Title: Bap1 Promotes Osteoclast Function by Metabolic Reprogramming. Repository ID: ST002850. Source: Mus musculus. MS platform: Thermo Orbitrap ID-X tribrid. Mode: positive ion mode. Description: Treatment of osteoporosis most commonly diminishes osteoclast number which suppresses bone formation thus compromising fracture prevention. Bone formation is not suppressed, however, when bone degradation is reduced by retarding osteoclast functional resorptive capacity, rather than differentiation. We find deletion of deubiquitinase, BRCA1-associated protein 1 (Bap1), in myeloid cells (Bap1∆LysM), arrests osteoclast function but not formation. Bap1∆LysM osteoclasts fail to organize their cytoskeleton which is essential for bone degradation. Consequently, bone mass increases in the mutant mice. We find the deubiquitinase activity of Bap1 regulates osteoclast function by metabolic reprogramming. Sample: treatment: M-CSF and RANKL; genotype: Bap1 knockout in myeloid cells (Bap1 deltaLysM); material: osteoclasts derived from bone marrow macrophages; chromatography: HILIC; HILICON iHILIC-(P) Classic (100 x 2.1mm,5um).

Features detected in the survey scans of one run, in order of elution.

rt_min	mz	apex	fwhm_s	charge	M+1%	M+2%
6.65	416.860	1.1e5	11	-	-	-
6.65	176.103	2.8e4	11	-	-	-
6.65	433.887	2.2e4	9	-	-	-
6.65	159.076	1.8e4	13	-	-	-
6.65	612.074	1.7e4	14	-	-	-
6.65	514.837	1.5e4	9	-	-	-
6.65	414.884	1.2e4	9	-	-	-
6.65	400.901	8.4e3	7	-	-	-
6.65	540.834	7.5e3	11	-	-	-
6.65	92.039	5.9e3	9	-	-	-
6.65	138.103	5.9e3	11	-	-	-
6.68	489.115	1.2e5	9	1	14	-
6.68	768.122	3.9e4	9	1	28	-
6.68	534.636	2.6e4	9	3	74	-
6.68	284.053	2.6e4	11	-	-	-
6.68	560.079	1.5e4	9	-	-	-
6.68	116.011	1.4e4	7	-	-	-
6.68	338.342	5.5e3	11	-	-	-
6.68	155.082	5.1e3	9	-	-	-
6.71	431.073	5.0e4	9	1	15	-
6.71	235.092	1.3e4	9	-	-	-
6.74	706.066	1.3e5	9	1	20	-
6.74	204.087	9.2e4	9	-	-	-
6.74	91.029	7.0e4	11	-	-	-
6.74	625.116	6.8e4	9	1	27	-
6.74	630.071	3.1e4	9	-	-	-
6.74	137.046	2.4e4	11	-	-	-
6.74	308.064	1.9e4	7	-	-	-
6.74	168.066	9.8e3	37	-	-	-
6.74	217.082	9.8e3	9	-	-	-
6.74	278.098	9.5e3	11	-	-	-
6.74	405.009	9.1e3	7	-	-	-
6.74	319.125	7.4e3	22	-	-	-
6.74	92.039	4.3e3	9	-	-	-
6.78	349.054	4.9e4	9	-	-	-
6.78	106.052	1.5e4	9	-	-	-
6.78	96.044	1.5e4	45	-	-	-
6.78	226.180	1.4e4	153	-	-	-
6.78	138.055	1.3e4	20	-	-	-
6.78	105.070	1.0e4	28	-	-	-
6.78	179.107	6.6e3	57	-	-	-
6.78	311.185	5.0e3	35	-	-	-
6.81	112.051	1.0e5	7	-	-	-
6.81	221.077	5.5e4	9	-	-	-
6.81	749.108	2.8e4	6	-	-	-
6.81	336.140	2.6e4	11	-	-	-
6.81	175.071	1.2e4	20	-	-	-
6.81	241.155	6.2e3	13	-	-	-
6.81	255.159	5.8e3	15	-	-	-
6.81	195.138	5.7e3	39	-	-	-
6.84	262.103	9.3e4	9	-	-	-
6.84	124.087	8.8e4	36	-	-	-
6.84	292.114	4.8e4	9	-	-	-
6.84	498.220	4.3e4	9	1	30	-
6.84	482.198	2.2e4	9	-	-	-
6.84	353.062	1.4e4	9	-	-	-
6.84	359.066	1.4e4	7	-	-	-
6.84	637.312	8.8e3	9	-	-	-
6.84	137.107	5.2e3	22	-	-	-
6.87	335.074	1.4e5	9	1	12	-
6.87	268.104	6.6e4	11	-	-	-
6.87	164.008	4.8e4	15	-	-	-
6.87	424.065	4.7e4	9	-	-	-
6.87	194.085	4.4e4	22	-	-	-
6.87	344.076	3.8e4	11	-	-	-
6.87	143.030	3.8e4	9	-	-	-
6.87	897.193	3.4e4	7	-	-	-
6.87	749.282	3.2e4	15	1	39	-
6.87	305.027	2.2e4	9	-	-	-
6.87	296.116	2.2e4	9	-	-	-
6.87	118.065	1.8e4	124	-	-	-
6.87	315.203	1.8e4	13	-	-	-
6.87	476.093	1.7e4	7	-	-	-
6.87	174.077	1.6e4	92	-	-	-
6.87	122.081	1.5e4	45	-	-	-
6.87	422.979	1.1e4	9	-	-	-
6.87	144.031	9.0e3	13	-	-	-
6.87	87.044	7.8e3	22	-	-	-
6.87	184.078	7.4e3	13	-	-	-
6.87	212.101	7.1e3	9	-	-	-
6.87	336.202	5.7e3	13	-	-	-
6.87	102.091	5.6e3	39	-	-	-
6.87	236.165	5.4e3	22	-	-	-
6.90	274.092	1.1e5	9	1	11	-
6.90	91.029	7.5e4	15	-	-	-
6.90	146.118	6.9e4	13	-	-	-
6.90	292.103	5.6e4	9	-	-	-
6.90	248.088	5.4e4	9	-	-	-
6.90	428.176	4.9e4	9	-	-	-
6.90	68.351	4.8e4	7	-	-	-
6.90	68.350	4.6e4	9	-	-	-
6.90	274.274	4.5e4	30	1	21	-
6.90	318.300	4.1e4	7	-	-	-
6.90	415.212	4.1e4	7	-	-	-
6.90	637.137	4.0e4	11	1	23	-
6.90	782.569	3.5e4	11	-	-	-
6.90	262.051	3.3e4	19	-	-	-
6.90	172.072	3.1e4	11	-	-	-
6.90	808.585	3.0e4	11	-	-	-
6.90	760.585	2.7e4	5	-	-	-
6.90	473.265	2.5e4	7	1	22	-
6.90	432.238	2.5e4	18	1	31	-
6.90	732.555	2.4e4	5	-	-	-
6.90	531.408	2.2e4	9	-	-	-
6.90	290.269	2.0e4	355	-	-	-
6.90	310.087	1.8e4	28	-	-	-
6.90	106.053	1.7e4	21	-	-	-
6.90	353.114	1.6e4	9	-	-	-
6.90	230.140	1.6e4	111	-	-	-
6.90	191.104	1.2e4	111	-	-	-
6.90	220.004	9.8e3	17	-	-	-
6.90	151.061	9.3e3	130	-	-	-
6.90	96.056	8.7e3	29	-	-	-
6.90	141.066	8.5e3	26	-	-	-
6.90	282.119	8.4e3	7	-	-	-
6.90	257.150	8.0e3	70	-	-	-
6.90	188.070	7.7e3	90	-	-	-
6.90	778.156	6.6e3	13	-	-	-
6.90	187.108	6.2e3	43	-	-	-
6.90	155.107	6.0e3	22	-	-	-
6.90	245.150	6.0e3	20	-	-	-
6.90	165.102	5.5e3	19	-	-	-
6.90	246.079	5.3e3	15	-	-	-
6.90	313.176	5.1e3	13	-	-	-
6.93	465.078	1.2e5	9	-	-	-
6.93	652.080	4.4e4	9	1	23	-
6.93	214.091	3.6e4	104	-	-	-
6.93	606.098	2.0e4	9	-	-	-
6.93	205.082	9.7e3	13	-	-	-
6.93	139.050	9.5e3	120	-	-	-
6.93	343.012	9.3e3	15	-	-	-
6.93	420.163	7.6e3	9	-	-	-
6.93	139.075	7.4e3	55	-	-	-
6.93	211.133	5.3e3	45	-	-	-
6.96	346.041	5.5e4	13	-	-	-
6.96	392.112	4.6e4	9	-	-	-
6.96	173.478	2.9e4	26	-	-	-
6.96	325.057	1.6e4	9	-	-	-
6.96	98.073	1.1e4	37	-	-	-
6.96	535.147	1.0e4	9	-	-	-
6.96	95.086	8.0e3	87	-	-	-
6.96	405.190	7.9e3	15	-	-	-
6.96	154.061	7.3e3	53	-	-	-
6.96	246.156	7.1e3	9	-	-	-
6.96	188.128	6.6e3	31	-	-	-
6.96	244.165	5.6e3	15	-	-	-
6.96	130.123	5.4e3	17	-	-	-
6.96	193.134	5.1e3	26	-	-	-
6.99	227.187	8.2e4	13	1	9	-
6.99	200.176	3.6e4	15	-	-	-
6.99	328.081	2.9e4	9	-	-	-
6.99	310.070	2.8e4	11	-	-	-
6.99	219.098	1.9e4	9	-	-	-
6.99	281.044	1.5e4	8	-	-	-
6.99	74.060	1.4e4	39	-	-	-
6.99	335.156	1.4e4	9	-	-	-
6.99	158.081	1.2e4	22	-	-	-
6.99	422.225	1.0e4	7	-	-	-
6.99	208.028	8.6e3	11	-	-	-
6.99	128.107	7.0e3	24	-	-	-
6.99	97.991	5.2e3	11	-	-	-
6.99	174.087	4.7e3	15	-	-	-
7.02	125.071	3.8e4	151	-	-	-
7.02	569.056	3.0e4	8	-	-	-
7.02	290.030	1.3e4	9	-	-	-
7.02	87.055	7.8e3	42	-	-	-
7.02	121.101	7.5e3	53	-	-	-
7.02	94.065	6.9e3	19	-	-	-
7.02	126.091	6.1e3	51	-	-	-
7.02	544.322	5.6e3	9	-	-	-
7.02	162.128	4.3e3	37	-	-	-
7.05	171.113	1.2e5	28	-	-	-
7.05	104.071	9.7e4	55	-	-	-
7.05	158.154	3.7e4	56	-	-	-
7.05	450.019	3.6e4	9	-	-	-
7.05	127.073	3.0e4	305	-	-	-
7.05	124.076	2.1e4	258	-	-	-
7.05	290.146	1.7e4	13	-	-	-
7.05	195.123	1.6e4	134	-	-	-
7.05	323.054	1.4e4	9	-	-	-
7.05	362.156	1.3e4	13	-	-	-
7.05	319.161	1.1e4	13	-	-	-
7.05	132.066	9.5e3	168	-	-	-
7.05	161.056	9.3e3	26	-	-	-
7.05	381.108	9.2e3	9	-	-	-
7.05	272.135	9.0e3	8	-	-	-
7.05	150.055	8.8e3	62	-	-	-
7.05	112.076	8.7e3	76	-	-	-
7.05	163.098	7.1e3	51	-	-	-
7.05	173.082	5.1e3	25	-	-	-
7.05	186.124	5.0e3	15	-	-	-
7.05	213.113	4.5e3	17	-	-	-
7.09	748.298	5.2e4	11	1	45	-
7.09	432.220	3.8e4	11	1	22	-
7.09	81.045	3.6e4	158	-	-	-
7.09	103.131	3.1e4	57	-	-	-
7.09	322.070	1.8e4	8	-	-	-
7.09	238.038	1.7e4	11	-	-	-
7.09	562.155	1.3e4	9	-	-	-
7.09	325.126	1.2e4	9	-	-	-
7.09	770.280	9.5e3	8	-	-	-
7.09	185.990	6.5e3	17	-	-	-
7.09	195.088	5.7e3	43	-	-	-
7.09	364.065	4.0e3	8	-	-	-
7.12	106.086	4.1e4	8	-	-	-
7.12	191.066	2.2e4	11	-	-	-
7.12	368.525	9.9e3	9	-	-	-
7.12	168.077	9.8e3	36	-	-	-
7.12	114.055	6.4e3	106	-	-	-
7.12	172.133	4.4e3	13	-	-	-
7.15	115.087	1.1e5	61	-	-	-
7.15	717.705	3.7e4	8	3	82	-
7.15	125.107	1.6e4	140	-	-	-
7.15	348.140	1.3e4	13	-	-	-
7.15	414.161	1.3e4	9	-	-	-
7.15	146.165	4.0e3	19	-	-	-
7.15	208.127	4.0e3	15	-	-	-
7.18	451.167	2.0e4	10	-	-	-
7.18	437.134	1.6e4	8	-	-	-
7.18	234.145	1.1e4	10	-	-	-
7.18	301.187	9.2e3	10	-	-	-
7.18	325.113	8.0e3	8	-	-	-
7.18	150.091	8.0e3	61	-	-	-
7.18	289.162	7.5e3	10	-	-	-
7.18	212.128	7.4e3	63	-	-	-
7.18	465.182	7.2e3	8	-	-	-
7.18	366.145	5.5e3	8	-	-	-
7.18	92.038	5.3e3	15	-	-	-
7.18	539.032	3.7e3	9	-	-	-
7.21	114.066	8.2e4	15	-	-	-
7.21	218.125	6.8e4	10	-	-	-
7.21	522.203	5.1e4	11	1	24	-
7.21	105.045	4.1e4	79	-	-	-
7.21	88.076	2.9e4	15	-	-	-
7.21	262.140	1.8e4	19	-	-	-
7.21	611.090	1.5e4	8	-	-	-
7.21	527.158	1.4e4	11	-	-	-
7.21	338.076	1.4e4	10	-	-	-
7.21	789.410	9.2e3	9	-	-	-
7.21	142.948	8.6e3	15	-	-	-
7.21	261.156	7.7e3	8	-	-	-
7.21	126.077	6.8e3	118	-	-	-
7.21	241.155	6.7e3	93	-	-	-
7.21	301.151	6.1e3	8	-	-	-
7.21	133.097	5.6e3	13	-	-	-
7.21	150.066	5.3e3	25	-	-	-
7.21	184.133	5.3e3	15	-	-	-
7.21	115.050	5.2e3	13	-	-	-
7.21	163.133	5.0e3	15	-	-	-
7.21	239.164	5.0e3	25	-	-	-
7.21	269.247	4.0e3	19	-	-	-
7.24	346.041	3.4e4	9	-	-	-
7.24	469.050	2.7e4	8	-	-	-
7.24	920.345	1.4e4	6	-	-	-
7.24	141.114	1.0e4	19	-	-	-
7.24	179.093	5.8e3	66	-	-	-
7.24	188.128	5.8e3	15	-	-	-
7.24	318.191	5.6e3	28	-	-	-
7.24	653.112	5.6e3	8	-	-	-
7.24	346.125	5.6e3	17	-	-	-
7.28	243.026	3.0e4	10	-	-	-
7.28	261.037	1.8e4	10	-	-	-
7.28	304.162	1.4e4	15	-	-	-
7.28	219.005	1.2e4	8	-	-	-
7.28	283.019	1.2e4	9	-	-	-
7.28	506.283	1.0e4	15	-	-	-
7.28	554.078	8.7e3	11	-	-	-
7.28	140.082	8.5e3	116	-	-	-
7.28	169.097	7.5e3	122	-	-	-
7.28	114.103	6.0e3	32	-	-	-
7.28	193.134	6.0e3	44	-	-	-
7.28	210.112	4.5e3	10	-	-	-
7.28	85.040	4.4e3	46	-	-	-
7.31	91.029	6.8e4	32	-	-	-
7.31	233.915	3.0e4	128	-	-	-
7.31	235.913	2.7e4	88	-	-	-
7.31	91.054	1.3e4	41	-	-	-
7.31	455.090	1.1e4	8	-	-	-
7.31	360.140	7.9e3	11	-	-	-
7.31	89.071	7.5e3	144	-	-	-
7.31	313.176	6.7e3	13	-	-	-
7.31	353.134	4.5e3	8	-	-	-
7.34	296.098	5.0e4	15	-	-	-
7.34	532.187	4.9e4	11	1	22	-
7.34	338.065	4.9e4	9	-	-	-
7.34	223.075	2.3e4	9	-	-	-
7.34	484.117	1.5e4	9	-	-	-
7.34	303.048	1.4e4	9	-	-	-
7.34	329.157	1.2e4	15	-	-	-
7.34	725.282	9.9e3	13	-	-	-
7.34	232.140	9.9e3	15	-	-	-
7.34	185.092	8.7e3	166	-	-	-
7.34	321.177	8.1e3	8	-	-	-
7.34	708.256	7.7e3	30	-	-	-
7.34	587.972	7.1e3	13	3	93	-
7.34	113.060	6.0e3	48	-	-	-
7.34	237.148	5.7e3	9	-	-	-
7.34	203.184	5.4e3	75	-	-	-
7.34	161.107	5.1e3	13	-	-	-
7.34	115.070	5.0e3	13	-	-	-
7.34	139.112	4.7e3	13	-	-	-
7.37	589.044	1.1e5	9	1	15	-
7.37	631.150	7.6e4	9	1	24	-
7.37	611.027	2.8e4	8	-	-	-
7.37	298.097	2.7e4	41	-	-	-
7.37	123.067	1.6e4	105	-	-	-
7.37	658.022	1.1e4	9	-	-	-
7.37	136.087	1.0e4	116	-	-	-
7.37	142.086	1.0e4	15	-	-	-
7.37	605.018	8.5e3	8	-	-	-
7.37	225.135	6.6e3	27	-	-	-
7.37	209.154	5.9e3	46	-	-	-
7.37	245.150	4.5e3	46	-	-	-
7.37	220.133	4.1e3	27	-	-	-
7.37	189.113	3.6e3	15	-	-	-
7.40	567.062	8.7e4	9	1	12	-
7.40	422.036	7.1e4	9	-	-	-
7.40	651.096	3.3e4	8	-	-	-
7.40	230.186	2.1e4	15	-	-	-
7.40	363.852	1.8e4	8	-	-	-
7.40	545.276	1.6e4	9	2	42	-
7.40	106.052	1.4e4	8	-	-	-
7.40	495.220	1.3e4	8	-	-	-
7.40	97.028	8.7e3	9	-	-	-
7.40	320.079	6.8e3	13	-	-	-
7.40	300.202	6.2e3	87	-	-	-
7.40	84.056	6.1e3	70	-	-	-
7.40	69.045	5.1e3	44	-	-	-
7.40	262.238	5.1e3	55	-	-	-
7.40	204.123	4.0e3	19	-	-	-
7.43	930.119	2.0e4	9	-	-	-
7.43	250.093	1.6e4	13	-	-	-
7.43	239.139	1.6e4	111	-	-	-
7.43	248.114	1.4e4	9	-	-	-
7.43	153.041	1.0e4	9	-	-	-
7.43	219.134	7.7e3	15	-	-	-
7.43	199.181	7.6e3	89	-	-	-
7.43	233.150	5.7e3	8	-	-	-
7.46	727.123	1.1e5	8	1	21	-
7.46	365.062	3.2e4	11	-	-	-
7.46	194.085	3.2e4	30	-	-	-
7.46	442.043	1.9e4	13	-	-	-
7.46	133.063	1.6e4	47	-	-	-
7.46	402.021	1.0e4	9	-	-	-
7.46	111.080	9.8e3	34	-	-	-
7.46	344.168	9.8e3	8	-	-	-
7.46	366.096	9.1e3	8	-	-	-
7.46	952.101	8.3e3	11	-	-	-
7.46	179.107	7.3e3	21	-	-	-
7.46	137.065	6.9e3	70	-	-	-
7.46	91.016	4.3e3	8	-	-	-
7.50	291.130	7.8e4	9	-	-	-
7.50	216.171	4.4e4	13	-	-	-
7.50	287.146	4.1e4	9	-	-	-
7.50	204.134	1.9e4	13	-	-	-
7.50	408.029	1.8e4	11	-	-	-
7.50	749.105	1.7e4	8	-	-	-
7.50	364.079	1.5e4	11	-	-	-
7.50	99.092	7.2e3	145	-	-	-
7.50	575.153	6.6e3	8	-	-	-
7.50	415.204	6.4e3	9	-	-	-
7.50	540.029	5.5e3	8	-	-	-
7.50	332.186	4.8e3	13	-	-	-
7.50	213.123	4.7e3	23	-	-	-
7.50	403.232	4.7e3	30	-	-	-
7.53	173.479	2.0e4	10	-	-	-
7.53	201.160	4.9e3	11	-	-	-
7.56	146.980	1.4e5	21	-	-	-
7.56	234.077	4.6e4	23	-	-	-
7.56	272.043	2.0e4	12	-	-	-
7.56	298.137	1.0e4	9	-	-	-
7.56	464.024	8.4e3	11	-	-	-
7.56	333.086	8.0e3	13	-	-	-
7.56	110.096	5.3e3	23	-	-	-
7.56	137.046	5.1e3	29	-	-	-
7.56	133.076	4.9e3	44	-	-	-
7.56	171.149	4.9e3	34	-	-	-
7.59	197.176	5.5e4	13	1	10	-
7.59	323.156	1.6e4	10	-	-	-
7.59	106.053	1.5e4	51	-	-	-
7.59	120.081	1.2e4	110	-	-	-
7.59	87.092	9.5e3	23	-	-	-
7.59	250.051	9.1e3	21	-	-	-
7.59	330.073	8.7e3	27	-	-	-
7.59	316.162	5.5e3	10	-	-	-
7.59	102.091	5.4e3	32	-	-	-
7.59	213.149	4.8e3	17	-	-	-
7.59	146.165	4.6e3	19	-	-	-
7.59	97.991	4.3e3	13	-	-	-
7.59	193.122	3.6e3	15	-	-	-
7.62	171.113	1.3e5	29	-	-	-
7.62	142.061	3.2e4	299	-	-	-
7.62	283.019	2.6e4	10	-	-	-
7.62	920.346	2.3e4	10	1	43	-
7.62	261.037	2.2e4	10	-	-	-
7.62	225.016	1.9e4	8	-	-	-
7.62	98.984	1.5e4	10	-	-	-
7.62	464.235	1.5e4	10	-	-	-
7.62	127.039	1.3e4	10	-	-	-
7.62	243.026	1.3e4	8	-	-	-
